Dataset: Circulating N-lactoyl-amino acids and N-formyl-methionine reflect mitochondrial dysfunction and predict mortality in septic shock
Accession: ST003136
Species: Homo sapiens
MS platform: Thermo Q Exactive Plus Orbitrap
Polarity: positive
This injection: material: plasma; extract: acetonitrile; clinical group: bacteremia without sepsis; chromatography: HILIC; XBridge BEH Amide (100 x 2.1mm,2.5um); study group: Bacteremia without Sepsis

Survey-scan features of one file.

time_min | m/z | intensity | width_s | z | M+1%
3.79 | 258.081 | 7.2e4 | 5 | - | -
3.79 | 146.980 | 5.5e4 | 44 | - | -
3.79 | 237.149 | 5.2e4 | 6 | - | -
3.79 | 240.144 | 5.0e4 | 5 | - | -
3.81 | 269.059 | 1.2e6 | 11 | 1 | 13
3.81 | 244.066 | 6.7e5 | 5 | - | -
3.81 | 254.220 | 3.9e5 | 8 | - | -
3.81 | 223.054 | 2.8e5 | 8 | - | -
3.81 | 184.061 | 1.6e5 | 11 | - | -
3.81 | 555.310 | 1.5e5 | 7 | - | -
3.81 | 626.056 | 1.4e5 | 4 | - | -
3.81 | 251.075 | 1.1e5 | 5 | - | -
3.81 | 252.125 | 1.1e5 | 6 | - | -
3.81 | 393.223 | 1.0e5 | 8 | - | -
3.81 | 227.048 | 6.5e4 | 8 | - | -
3.81 | 170.056 | 6.2e4 | 5 | - | -
3.81 | 132.102 | 5.3e4 | 21 | - | -
3.81 | 99.092 | 4.6e4 | 11 | - | -
3.83 | 122.081 | 9.2e5 | 8 | - | -
3.83 | 204.087 | 4.4e5 | 10 | - | -
3.83 | 82.945 | 3.0e5 | 6 | - | -
3.83 | 337.142 | 2.4e5 | 10 | - | -
3.83 | 275.160 | 1.7e5 | 5 | - | -
3.83 | 299.139 | 1.4e5 | 12 | - | -
3.83 | 257.149 | 9.6e4 | 5 | - | -
3.83 | 264.054 | 9.6e4 | 5 | - | -
3.83 | 70.198 | 9.2e4 | 6 | - | -
3.83 | 221.092 | 9.1e4 | 5 | - | -
3.83 | 270.135 | 8.8e4 | 5 | - | -
3.83 | 286.086 | 7.5e4 | 5 | - | -
3.83 | 275.106 | 6.2e4 | 8 | - | -
3.85 | 614.776 | 8.0e5 | 5 | - | -
3.85 | 266.139 | 7.9e5 | 7 | 1 | 13
3.85 | 298.115 | 5.4e5 | 6 | - | -
3.85 | 201.033 | 4.8e5 | 5 | - | -
3.85 | 302.196 | 3.4e5 | 17 | 1 | 19
3.85 | 269.088 | 3.2e5 | 6 | - | -
3.85 | 166.073 | 2.7e5 | 6 | - | -
3.85 | 156.077 | 2.5e5 | 7 | - | -
3.85 | 144.045 | 1.7e5 | 4 | - | -
3.85 | 112.039 | 1.5e5 | 6 | - | -
3.85 | 473.095 | 1.3e5 | 16 | - | -
3.85 | 89.035 | 1.2e5 | 10 | - | -
3.85 | 502.101 | 1.1e5 | 5 | - | -
3.85 | 408.180 | 1.1e5 | 8 | - | -
3.85 | 256.821 | 9.9e4 | 10 | - | -
3.85 | 254.824 | 9.7e4 | 11 | - | -
3.85 | 531.309 | 8.7e4 | 5 | - | -
3.85 | 112.896 | 8.6e4 | 6 | - | -
3.85 | 203.082 | 8.5e4 | 5 | - | -
3.85 | 314.779 | 7.2e4 | 11 | - | -
3.85 | 83.086 | 6.7e4 | 8 | - | -
3.85 | 364.142 | 6.4e4 | 11 | - | -
3.85 | 194.102 | 6.3e4 | 29 | - | -
3.85 | 258.818 | 5.9e4 | 13 | - | -
3.85 | 140.904 | 5.5e4 | 5 | - | -
3.85 | 277.209 | 4.9e4 | 6 | - | -
3.85 | 346.132 | 4.6e4 | 15 | - | -
3.85 | 413.069 | 4.4e4 | 10 | - | -
3.87 | 80.948 | 8.5e5 | 11 | - | -
3.87 | 636.758 | 8.4e5 | 6 | 1 | 11
3.87 | 530.104 | 6.7e5 | 5 | 1 | 26
3.87 | 440.214 | 6.2e5 | 4 | - | -
3.87 | 743.830 | 6.0e5 | 4 | - | -
3.87 | 74.757 | 5.6e5 | 4 | - | -
3.87 | 118.065 | 4.8e5 | 8 | - | -
3.87 | 484.211 | 4.4e5 | 6 | 1 | 21
3.87 | 727.835 | 3.4e5 | 5 | - | -
3.87 | 436.244 | 3.2e5 | 5 | 1 | 22
3.87 | 513.299 | 3.1e5 | 5 | - | -
3.87 | 371.138 | 2.7e5 | 10 | - | -
3.87 | 360.069 | 2.6e5 | 5 | - | -
3.87 | 257.226 | 2.2e5 | 4 | - | -
3.87 | 96.922 | 2.0e5 | 15 | - | -
3.87 | 335.067 | 1.9e5 | 11 | - | -
3.87 | 440.185 | 1.7e5 | 4 | - | -
3.87 | 134.060 | 1.7e5 | 10 | - | -
3.87 | 553.294 | 1.5e5 | 5 | - | -
3.87 | 198.862 | 1.3e5 | 12 | - | -
3.87 | 196.865 | 1.2e5 | 15 | - | -
3.87 | 152.043 | 1.1e5 | 6 | - | -
3.87 | 350.087 | 1.1e5 | 5 | - | -
3.87 | 138.906 | 1.1e5 | 7 | - | -
3.87 | 74.756 | 9.8e4 | 6 | - | -
3.87 | 98.919 | 9.5e4 | 12 | - | -
3.87 | 645.818 | 9.4e4 | 4 | - | -
3.87 | 112.112 | 9.2e4 | 8 | - | -
3.87 | 142.061 | 8.9e4 | 6 | - | -
3.87 | 718.022 | 8.8e4 | 8 | - | -
3.87 | 343.006 | 6.7e4 | 6 | - | -
3.87 | 716.024 | 5.3e4 | 7 | - | -
3.87 | 808.903 | 5.2e4 | 10 | - | -
3.87 | 178.123 | 4.9e4 | 13 | - | -
3.87 | 392.288 | 4.7e4 | 22 | - | -
3.87 | 316.776 | 4.6e4 | 12 | - | -
3.89 | 173.130 | 1.1e6 | 8 | - | -
3.89 | 109.101 | 1.0e6 | 8 | 1 | 9
3.89 | 155.107 | 9.3e5 | 8 | 1 | 10
3.89 | 87.432 | 2.0e5 | 5 | - | -
3.89 | 136.112 | 1.7e5 | 7 | - | -
